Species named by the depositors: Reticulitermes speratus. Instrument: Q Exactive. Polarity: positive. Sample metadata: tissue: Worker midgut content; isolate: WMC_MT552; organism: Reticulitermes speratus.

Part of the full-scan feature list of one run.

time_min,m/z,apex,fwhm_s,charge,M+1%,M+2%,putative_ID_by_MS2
35.10,673.565,4.2e5,29,1,36,-,
35.10,726.545,2.4e5,11,1,43,-,
35.10,752.559,1.8e5,9,-,-,-,
35.10,695.546,1.5e5,24,1,30,-,
35.10,628.494,1.5e5,11,-,-,-,
35.18,790.560,5.1e5,42,1,53,-,
35.18,811.604,3.1e5,15,-,-,-,
35.22,718.539,8.2e6,13,1,44,11,
35.22,740.521,1.4e6,13,1,50,10,
35.22,756.495,1.1e6,13,1,44,14,C39H76KNO8P+
35.22,778.478,2.4e5,13,1,44,-,
35.22,802.490,1.6e5,11,1,41,-,
35.25,762.503,2.1e5,15,1,49,-,
35.32,379.014,2.9e5,13,1,13,-,
35.32,728.559,2.9e5,13,1,48,-,
35.36,774.602,4.5e6,22,1,45,11,
35.36,796.584,2.2e5,19,-,-,-,
35.36,591.438,1.4e5,19,-,-,-,
35.40,587.471,1.4e6,11,1,37,8,
35.40,625.427,3.7e5,11,1,44,-,
35.40,686.557,2.8e5,15,1,41,-,
35.40,609.453,2.6e5,9,1,43,-,
35.40,707.487,2.1e5,17,1,34,-,
35.43,812.556,1.5e5,18,1,67,-,
35.47,680.481,2.0e7,11,1,46,11,
35.47,663.454,1.7e7,11,1,45,11,
35.47,701.410,4.9e6,11,1,43,15,
35.47,685.436,1.1e6,11,1,45,12,
35.47,723.512,1.0e6,11,1,45,15,
35.47,708.513,8.3e5,11,1,58,16,
35.47,812.617,5.2e5,18,1,53,13,PC 38:3; C46H86NO8P [M+H]+
35.47,582.509,4.7e5,13,1,42,-,DG 32:2; C35H64O5 [M+NH4]+
35.47,603.439,3.8e5,13,1,33,-,
35.47,435.176,2.9e5,66,-,-,-,
35.47,457.158,2.6e5,350,1,31,-,
35.47,467.803,2.3e5,70,-,-,-,
35.47,758.569,2.3e5,11,1,61,-,
35.47,511.328,2.0e5,68,-,-,-,
35.47,489.816,1.8e5,45,-,-,-,
35.47,694.497,1.5e5,13,1,65,-,
